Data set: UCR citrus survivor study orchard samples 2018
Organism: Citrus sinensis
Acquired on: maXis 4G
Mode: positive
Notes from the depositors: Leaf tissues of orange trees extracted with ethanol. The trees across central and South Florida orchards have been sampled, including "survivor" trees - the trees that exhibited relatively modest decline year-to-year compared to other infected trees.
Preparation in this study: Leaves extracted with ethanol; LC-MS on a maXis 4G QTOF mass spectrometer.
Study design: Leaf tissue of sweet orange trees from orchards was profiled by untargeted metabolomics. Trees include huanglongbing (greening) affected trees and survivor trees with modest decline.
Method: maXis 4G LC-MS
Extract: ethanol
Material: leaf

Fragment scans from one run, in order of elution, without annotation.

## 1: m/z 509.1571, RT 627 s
281.0786 100
251.0675 35
507.1750 17
299.0934 14
282.0826 12
507.2716 9
257.0808 7
507.3585 6
507.3943 6
189.0551 6
97.0691 5
277.0147 4
113.8901 4
206.1987 4
316.1254 4
316.2000 4
122.9717 4
213.0565 4
231.0473 4
180.9872 4
331.6860 4
151.1103 4
239.0800 4
477.8583 4
243.1011 4
266.0835 4
280.1314 4
182.0982 4

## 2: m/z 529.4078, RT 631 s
529.4077 100
250.1587 32
313.1425 17
251.1637 8
235.1366 8
327.1625 8
257.0780 8
220.1134 7
527.3835 7
203.1783 5
234.1296 5
288.1658 4
369.1450 4
267.1516 4
527.3154 3
196.1156 3
166.0681 3
527.2465 3
283.0882 3
80.9445 3
233.1430 3
154.0644 3
81.0679 3
198.9416 3
215.0758 3
266.1521 3
351.0887 3
508.3098 3

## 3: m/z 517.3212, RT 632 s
250.1589 100
251.1622 23
235.1337 17
234.1266 16
220.1123 13
259.0948 13
181.0873 8
206.0958 6
217.0486 6
137.0573 5
515.2946 5
252.1816 4
248.1395 4
180.0839 4
260.0904 3
236.1412 3
445.2690 3
279.1069 3
515.3645 3

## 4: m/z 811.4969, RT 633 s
811.4998 100
250.1624 22
808.5292 16
196.1143 13
252.1776 12
807.5278 12
519.3107 11
220.1101 8
235.1383 8
533.2684 7
809.5302 7
119.0879 7
338.1070 7
229.0881 7
227.1353 7
282.1488 6
123.1148 6
133.0988 6
135.1178 6
121.0270 6
533.3156 5
266.1512 5
221.1080 5
534.2764 5
217.1069 5
284.1407 5
809.3506 5
211.0815 5

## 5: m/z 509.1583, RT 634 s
281.0779 100
251.0672 57
282.0858 23
507.1877 13
257.0847 12
299.0947 11
163.1128 10
265.0792 8
400.3200 8
115.0546 8
269.0899 8
252.1726 7
235.1322 7
280.0886 7
507.2632 7
280.1292 6
256.2617 6
422.2723 6
401.1435 6
424.2838 6
507.4103 6
267.0178 5
205.0566 5
253.0038 5
420.0971 5
444.3548 5
291.1567 5
336.1486 5

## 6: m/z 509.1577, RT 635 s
281.0794 100
251.0700 53
282.0780 23
507.1748 20
507.3906 18
283.2662 17
181.0916 14
485.7452 13
252.1699 11
269.0742 10
299.0876 10
109.0972 10
252.0757 10
506.1909 9
273.0598 9
207.0978 8
261.1071 8
111.1165 8
185.0951 8
344.2852 8
362.1004 8
239.0676 8
239.1279 8
297.1302 8
251.1786 7
268.9910 7
506.4135 7
121.0290 7

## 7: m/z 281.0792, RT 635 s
281.0801 100
196.1172 15
181.0883 14
220.1351 14
191.1307 13
241.1710 12
223.0967 11
241.0487 11
279.2780 9
97.0625 8
208.1744 8
226.2178 8
232.1652 8
192.1157 8
234.1522 8
279.1134 7
279.1460 7
139.1110 7
238.1560 7
128.1076 6
184.8862 6
213.8787 6
218.9928 6
248.1226 6
140.1131 6
201.9073 5
219.1373 5
220.1760 5

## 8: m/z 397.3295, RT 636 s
397.3305 100
267.1176 3
395.1927 3
131.0854 3
395.1660 2
386.1048 2
188.0795 2
219.1353 1
329.1286 1
211.0751 1
355.1762 1
181.1250 1
333.3047 1
126.1430 1
177.0874 1
170.0500 1
142.0494 1
199.1578 1
216.0817 1
251.1918 1
354.0639 1
395.6858 1
121.0317 1
167.1091 1
181.0794 1
380.1000 1
167.0783 1
227.8927 1

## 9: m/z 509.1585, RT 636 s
281.0809 100
251.0709 63
282.0824 32
299.0875 15
507.3026 10
507.1899 9
313.1451 8
344.1500 8
436.2682 8
252.1752 7
283.0866 7
467.2602 6
209.1420 6
125.0990 6
247.1359 5
507.3748 5
383.1617 5
391.0639 5
131.0856 5
280.0885 5
484.2052 5
265.1599 5
163.1453 5
291.0916 5
465.3048 5
201.1466 5
302.2333 5
348.1581 5

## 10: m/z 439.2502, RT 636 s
439.2503 100
119.0854 22
137.1329 14
437.2146 14
133.1032 14
95.0841 12
97.1018 11
235.1364 11
161.1325 11
109.1011 11
145.1003 10
242.0947 9
83.0864 9
294.7065 8
149.1301 8
269.0813 8
217.1958 8
409.2130 8
251.1228 8
213.0814 7
121.0288 7
175.0399 7
315.2791 7
421.3875 7
123.1127 7
405.0931 7
422.1755 7
181.0792 6

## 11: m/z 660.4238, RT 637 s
660.4222 100
306.1475 42
181.0867 28
196.1092 26
377.2651 21
307.1516 10
266.1543 9
405.3036 8
500.1730 7
403.1891 7
228.1368 6
335.1255 6
197.1172 5
501.1719 5
182.0911 4
378.2726 4
399.2420 4
121.0282 3
313.1443 3
123.0420 3
397.2380 3
224.1017 3
238.1582 3
536.5005 3
335.2186 3
351.1410 2
268.0659 2
147.1139 2

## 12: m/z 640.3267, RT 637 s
266.1545 100
166.0493 72
396.2531 66
196.1116 59
181.0873 51
203.0696 45
640.3278 40
284.1645 35
267.1599 21
397.2575 17
238.1583 17
168.0797 14
226.1210 13
248.1426 13
224.1084 12
182.0921 11
175.0387 11
180.0812 11
150.0539 11
197.1179 11
198.1267 9
121.0277 8
285.1682 8
328.1890 8
167.0530 7
236.1450 7
638.4456 7
204.0717 6

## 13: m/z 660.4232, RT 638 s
660.4248 100
405.2975 97
500.1670 76
306.1451 59
377.2654 34
501.1704 26
181.0856 21
196.1119 19
432.1087 18
484.1673 17
406.2954 17
266.1560 14
307.1545 13
378.2708 13
416.1127 11
188.0323 10
228.1338 10
399.2443 10
256.0956 9
198.9991 9
403.1887 8
182.0890 8
184.0110 8
281.0842 7
502.1796 7
209.0855 6
433.1063 6
639.3276 6

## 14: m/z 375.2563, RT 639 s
143.0158 100
189.0589 29
329.2170 15
89.0040 12
161.0248 10
144.0199 6
190.0637 4
115.0210 4
145.0132 3
213.0528 3
335.1309 3
229.0921 3

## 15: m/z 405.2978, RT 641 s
405.2966 100
403.1924 11
335.1204 8
334.1189 7
403.1312 3
389.2107 2
336.1393 2
403.2891 2
109.1028 2
120.0504 2
189.0632 2
145.1005 2
321.2419 2
367.4105 2
99.0811 2
335.1535 2
239.9481 2
211.1151 2
220.0906 2
255.1068 2
269.1218 2
281.0845 2
371.1245 2
123.1182 2
125.1268 2
229.0934 2
283.0938 2
345.2484 2

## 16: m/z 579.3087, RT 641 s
579.3073 100
265.0844 16
349.1425 6
577.2817 6
337.2124 2
266.0805 2
419.1829 2
433.1974 1
561.3025 1
353.2989 1
549.2803 1
403.1851 1
245.0825 1
551.3017 1
147.0396 1
121.0303 1
117.0649 1
479.3680 1
392.1958 1
420.1812 1
420.2356 1
434.2510 1
562.2754 1
447.2324 1
350.1446 1
577.3762 1
203.0705 1
297.1122 1

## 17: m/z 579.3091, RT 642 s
579.3099 100
265.0846 11
577.2820 8
349.1426 4
266.0881 1
561.2966 1
337.2114 1
350.1485 1
549.2847 1
419.1866 1
245.0862 1
433.1968 1
550.2896 1
434.2085 1
338.2123 1
381.1996 1
562.2952 1

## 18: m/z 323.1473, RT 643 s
323.1479 100
281.0801 89
239.0714 28
241.0474 24
213.0517 21
282.0838 20
285.1095 19
255.0657 18
271.0946 17
155.0861 15
299.0930 11
297.1140 10
253.0901 10
211.0736 9
217.0491 8
294.0791 7
153.0708 7
209.0788 6
289.8186 6
169.1003 5
181.0988 5
215.0577 5
203.1710 5
173.0641 5
314.1385 5
299.0409 5
231.0625 4
235.1275 4

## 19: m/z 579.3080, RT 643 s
579.3090 100
265.0835 14
577.2841 9
561.2866 5
266.0883 3
349.1457 3
562.2921 2
337.2120 1
433.2418 1
350.1456 1
245.0808 1
549.2855 1
405.2027 1
533.2529 1
250.1565 1
446.2039 1
433.2016 1
521.2473 1
354.1356 1
389.1740 1
391.1963 1
461.2272 1
493.2626 1
419.2210 1
563.2852 1

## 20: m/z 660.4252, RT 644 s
660.4257 100
377.2708 47
306.1446 33
181.0879 28
196.1112 21
403.1852 16
405.2980 11
338.0989 10
378.2643 10
180.0809 9
657.2928 8
245.0882 7
279.1071 7
591.2668 6
335.1284 6
182.0898 6
295.1336 6
313.1465 6
322.1123 5
158.0237 5
266.1549 5
318.2153 5
267.0906 5
238.1612 5
339.1184 5
214.1160 5
284.1591 4
430.2955 4

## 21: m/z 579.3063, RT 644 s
579.3066 100
265.0829 13
349.1413 9
577.2857 6
561.2841 4
562.2877 3
461.2325 2
460.2281 2
266.0870 2
354.1291 2
337.2162 2
445.2071 1
463.2248 1
563.2958 1
533.2714 1
350.1426 1
327.1612 1
433.2389 1
407.2267 1
434.2462 1
522.2538 1
576.4119 1
161.1330 1
431.1859 1
259.0941 1
323.1505 1
382.2173 1
314.1404 1

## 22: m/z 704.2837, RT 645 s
704.2830 100
403.1895 32
324.0837 16
575.5125 14
404.1871 10
313.1459 9
701.4103 9
576.5027 8
229.0857 7
324.1145 6
325.0853 5
91.0528 5
265.2479 5
182.0904 5
204.0986 5
390.1285 5
581.3807 5
147.1142 5
325.2661 4
701.5198 4
271.1653 4
701.4548 4
251.1347 4
261.1809 4
473.2373 4
701.3051 4
302.0924 3
647.3435 3

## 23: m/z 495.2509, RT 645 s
495.2478 100
335.1203 25
252.1814 18
183.0420 16
265.0870 14
253.1703 14
324.0390 13
367.3241 13
243.0714 12
251.0729 12
259.1013 11
123.0374 11
475.3224 11
216.1253 11
493.3603 11
133.0853 10
181.0928 10
369.1795 9
185.0654 9
234.1309 8
336.1182 8
483.2713 8
493.3340 8
189.0540 8
229.0490 8
272.1020 8
492.4390 8
119.0834 8

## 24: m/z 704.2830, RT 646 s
704.2838 100
313.1407 29
403.1875 23
575.5186 19
702.4052 18
576.4951 16
251.0698 15
577.5157 15
701.4236 14
575.4440 11
181.0874 11
163.1457 11
701.2841 10
390.1284 9
463.3555 9
404.1996 9
701.3498 8
109.0659 8
111.0827 8
459.2404 8
226.1349 8
324.0814 7
463.2883 7
510.3107 7
574.4827 7
308.1008 7
375.2483 7
99.0436 7

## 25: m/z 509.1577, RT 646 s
281.0787 100
282.0831 30
251.0693 24
507.2521 20
252.0737 15
299.0821 13
313.1321 11
507.3884 11
138.0686 9
356.1280 9
322.1031 8
307.1184 8
267.1628 8
269.0794 8
193.0839 8
490.1961 8
201.2121 7
221.8664 7
265.0644 7
229.1440 7
447.1215 7
241.0964 7
145.0223 7
180.9251 7
188.0423 7
506.4369 7
244.0935 7
197.9402 6

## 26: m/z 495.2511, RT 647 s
495.2518 100
335.1243 29
265.0854 10
336.1241 7
367.3224 4
493.3517 4
175.0381 3
384.7368 3
337.1418 3
493.3105 2
235.0948 2
229.0818 2
380.9565 2
492.3828 2
207.0660 2
131.0016 2
273.0794 2
267.1014 2
179.1192 2
183.0235 2
279.0717 2
85.0263 2
241.0854 2
475.3439 2
451.0146 2
99.0761 1
252.1809 1
269.2065 1

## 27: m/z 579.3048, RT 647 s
349.1408 100
579.3051 80
403.1884 24
247.1290 21
268.1755 17
577.2800 17
576.3451 17
577.3950 15
350.1402 14
303.1572 14
161.1316 14
382.2086 13
251.0731 12
327.1578 11
398.2576 9
250.1617 9
320.1639 9
232.1008 8
123.0838 8
140.0150 8
512.2564 8
531.3013 8
121.0294 8
533.2465 8
353.6524 8
265.0966 8
244.0599 8
537.2211 8

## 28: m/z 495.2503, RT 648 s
495.2516 100
335.1255 31
336.1312 7
493.3465 2
493.2396 1
337.1358 1
493.3865 1
237.1132 1
367.3260 1

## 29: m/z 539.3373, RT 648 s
495.2492 100
496.2539 55
335.1245 32
121.0276 18
281.0777 17
497.2566 12
336.1302 11
272.0544 7
337.1306 6
537.2786 6
282.0817 4
337.2783 4
189.0900 4
284.1737 4
196.1135 4
259.1917 4

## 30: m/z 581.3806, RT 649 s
581.3853 100
579.3116 28
349.1413 26
121.0271 25
579.3435 25
265.0846 22
579.2768 20
327.1617 20
350.1466 16
313.1434 14
212.1058 12
337.2187 11
321.1431 10
359.6520 10
235.1444 10
254.1624 10
579.2004 9
337.2534 8
468.8238 8
492.2116 8
95.0838 8
224.1141 8
108.0913 8
314.0985 8
438.3466 8
101.0608 8
312.3294 7
469.8445 7

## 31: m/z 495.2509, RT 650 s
495.2514 100
335.1258 25
336.1299 6
493.3557 1

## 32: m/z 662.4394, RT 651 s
659.2844 100
660.2909 81
662.4349 59
403.1931 28
659.4630 28
333.2018 24
377.2676 21
345.2389 16
313.1438 16
198.1232 15
536.5032 15
660.4090 14
323.1253 13
300.1971 12
137.0609 11
261.1132 10
212.1109 10
659.3975 10
184.1145 10
308.1629 10
183.1060 9
404.2051 9
430.3199 9
396.2669 9
660.4932 8
143.0706 8
322.2734 8
518.4836 8

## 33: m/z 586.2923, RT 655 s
586.2948 100
403.1878 30
404.1928 14
107.0840 4
313.1425 4
327.1567 3
271.0947 2
250.1589 2
119.0870 2
350.1462 2
345.2382 2
584.3787 2
121.0277 2
584.2983 2
197.0846 2
209.0763 2
243.1729 2
310.0695 2
134.0590 1
583.3054 1
357.2494 1
403.3093 1
228.0832 1
91.0502 1
277.0739 1
179.0658 1
123.0413 1
145.1010 1

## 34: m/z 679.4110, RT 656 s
679.4143 100
196.1109 47
181.0875 27
121.0293 22
259.0955 14
350.1487 12
182.0936 12
677.4600 11
677.3569 9
676.4037 9
286.0718 8
302.0998 8
338.0993 8
677.4120 8
330.1439 7
365.1915 7
161.1321 7
198.1325 6
349.1339 6
302.1505 6
677.2764 6
175.1101 6
248.1448 5
210.1250 5
325.0740 5
368.1443 5
403.1856 5
197.1128 5

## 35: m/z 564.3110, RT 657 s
381.2083 100
564.3026 29
252.1775 21
325.1440 19
382.2074 15
339.1552 15
313.1422 13
168.0803 13
196.1124 12
244.0926 11
253.1724 9
383.2047 9
223.0797 8
326.1469 8
259.0969 7
338.1147 7
156.0786 7
123.0468 7
129.0914 7
182.0932 7
201.0540 6
184.1174 6
284.1353 6
355.2314 5
240.1427 5
349.1836 5
390.3038 5
561.3796 5

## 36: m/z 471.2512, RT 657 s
471.2530 100
313.1439 39
335.1266 19
257.0806 8
259.0932 6
229.0848 5
201.0601 4
314.1429 3
419.2183 3
469.3655 3
336.1345 3
215.0357 3
243.1005 3
123.0400 3
469.2795 2
307.0996 2
271.0977 2
301.1469 2
217.0462 2
418.2185 2
215.0686 2
469.2328 2
258.0817 2
415.1890 2
187.0368 2
243.9249 2
245.0803 2
230.0907 2

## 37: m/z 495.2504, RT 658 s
495.2517 100
335.1240 47
336.1271 23
267.0978 16
229.0829 15
251.0640 9
493.2339 8
205.0463 8
259.1363 8
298.0724 8
109.1047 7
111.0826 7
185.1165 7
123.0420 6
81.0694 6
243.0722 6
220.9583 6
239.1690 6
403.2831 6
252.1807 6
373.0992 6
449.1041 6
265.0867 6
271.0944 6
313.2928 6
237.1323 6
258.1295 6
361.1496 6

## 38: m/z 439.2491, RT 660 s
439.2490 100
121.1007 2
278.1428 1
393.3529 1
395.7540 1
437.3346 1
289.8357 1
179.1407 1
189.1577 1
293.1377 1
379.1711 1
414.1424 1
172.1232 1
253.0988 1
437.1796 1
107.0833 1
245.1796 1
301.2144 1
215.1824 1
203.1469 1
123.0771 1
149.0938 1
312.1096 1
138.0303 1
197.0430 1
225.1659 1
243.0614 1
313.2401 1

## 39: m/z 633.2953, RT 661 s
633.2967 100
338.1018 90
310.1068 56
587.2553 52
250.1580 34
588.2559 24
339.1040 15
340.1174 15
310.0713 11
280.0602 11
311.1087 10
251.1628 9
589.2684 9
232.1110 8
390.1334 7
248.1436 6
234.1245 6
249.1503 5
218.0935 5
235.1358 5
503.1988 5
196.1111 5
267.0532 4
268.0575 4
557.2111 4
284.0543 4
233.1198 4
308.0919 4

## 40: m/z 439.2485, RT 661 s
439.2498 100
437.2011 9
237.1073 8
214.0523 8
313.1650 7
193.0819 6
98.0622 6
122.0708 6
251.1212 6
262.1060 6
150.0639 5
123.0408 5
185.1190 5
199.1600 5
215.1876 5
97.0644 5
121.0654 5
135.0889 5
96.0889 5
109.0966 5
160.0151 5
330.1362 5
80.0236 4
213.0409 4
324.1545 4
402.0955 4
229.0871 4
175.1459 4

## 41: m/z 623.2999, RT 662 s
381.2045 100
623.3033 65
313.1428 51
382.2073 35
555.2341 23
325.1451 22
257.0815 18
245.0792 17
353.2085 13
556.2370 12
252.1747 10
621.2971 9
339.1574 9
283.0962 9
189.0536 9
107.0861 8
272.0928 8
581.3284 7
314.1484 7
271.1012 6
620.4583 6
253.0855 5
335.1425 5
246.0837 5
463.2100 5
297.1456 5
500.1588 5
229.0503 5

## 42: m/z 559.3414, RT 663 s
381.2050 100
382.2092 27
325.1421 12
339.1593 8
313.1426 6
353.2076 5
517.3214 5
161.1328 5
559.3408 4
311.1632 4
326.1464 4
459.2769 4
269.0816 3
241.0874 3

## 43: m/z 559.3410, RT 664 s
381.2073 100
382.2113 35
517.3255 20
459.2775 15
325.1407 12
339.1626 9
353.2082 9
236.1446 9
559.3444 8
181.0852 8
207.0990 8
257.0737 8
198.1280 6
557.2953 6
222.1277 6
313.1467 6
383.2103 6
499.3022 5
245.0791 5
260.1428 5
231.1007 5
557.4274 4
182.0912 4
427.2169 4
105.0701 4
241.0796 4
296.2066 4
518.3223 4

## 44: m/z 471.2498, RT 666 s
313.1418 100
471.2533 35
259.0962 26
257.0801 22
271.0947 13
203.0327 10
314.1440 9
229.0855 8
229.0470 7
215.0700 7
419.2182 7
161.1323 6
173.0599 5
297.1100 5
217.0478 5
201.0564 4
273.1133 4
215.0316 4
285.1095 4
133.1000 4
325.1393 4
121.0999 3
245.0776 3
283.0931 3
243.0965 3

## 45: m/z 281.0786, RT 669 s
281.0794 100
235.8858 20
137.1036 16
160.1124 16
163.0751 15
251.1324 15
207.0638 15
97.0981 14
135.0843 14
213.9018 13
245.2239 13
135.1152 13
149.1344 13
139.9839 12
192.1353 12
265.2524 10
165.0857 9
167.0539 9
239.1030 9
233.8577 8
183.0295 5

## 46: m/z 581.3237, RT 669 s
581.3235 100
265.0840 16
266.0848 3
579.3277 2
327.1618 2
579.4146 2
350.1473 2
124.0844 1
297.1098 1
257.0824 1
267.0925 1
239.0696 1
578.2578 1
131.0874 1
470.2067 1
578.2919 1
313.1466 1
339.2347 1
579.1979 1
231.8680 1
512.2493 1
230.1188 1
245.1505 1
362.1043 1
321.2863 1
505.3274 1
324.0602 1
132.9943 1

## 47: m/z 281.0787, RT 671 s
281.0806 100
101.0595 17
97.0982 15
135.1152 14
85.0984 13
209.0848 13
83.0841 12
204.9905 12
81.0701 12
178.0893 12
247.2411 12
94.0729 11
128.1034 11
181.0172 11
238.2250 11
235.8806 10
253.8876 10
165.9722 10
186.1368 8
266.2003 8
162.9028 6
248.1230 5

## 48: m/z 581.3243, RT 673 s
581.3247 100
265.0835 22
266.0862 7
579.3115 2
579.4026 2
349.1422 1
182.0949 1
289.0851 1
340.1227 1
339.2321 1
479.3438 1
578.3981 1
117.9304 1
203.0722 1
358.1241 1
181.0862 1
340.2328 1
299.1732 1
420.2003 1
398.3754 1
560.5040 1
327.1673 1
353.0747 1
243.0975 1
271.0858 1
268.0727 1
267.0700 1

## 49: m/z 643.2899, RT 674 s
643.2921 100
291.1555 3
116.0704 3
121.0273 3
81.0687 2
250.1567 2
338.1017 2
382.7169 2
641.3076 2
313.1455 2
641.3603 2
640.3954 2
409.1360 2
640.4814 2
231.1152 2
252.1741 2
557.2847 2
127.0761 2
247.0965 2
557.4560 2
641.4496 2
198.1297 2
267.0767 2
437.2550 2
170.1223 2
345.1500 2
111.0821 1
164.1471 1

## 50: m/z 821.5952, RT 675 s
821.5991 100
497.2681 40
498.2680 11
349.1449 4
499.2767 3
817.5391 3
250.1557 2
189.0553 2
345.1546 2
819.5547 2
308.1234 2
683.3961 2
345.2429 1
252.1721 1
817.5915 1
89.0592 1
351.1410 1

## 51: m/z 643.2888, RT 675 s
643.2958 100
641.3773 30
121.1005 26
641.5455 24
640.2748 22
192.0727 18
259.1022 18
413.2643 18
199.1506 16
250.1737 16
116.0681 15
196.1131 15
641.3286 15
470.3331 14
427.1110 13
253.1120 13
307.1492 13
190.0582 12
269.1340 12
463.2249 11
518.3949 11
119.0874 11
81.0701 10
225.0945 10
290.1685 10
571.0442 10
268.9709 10
301.1368 10
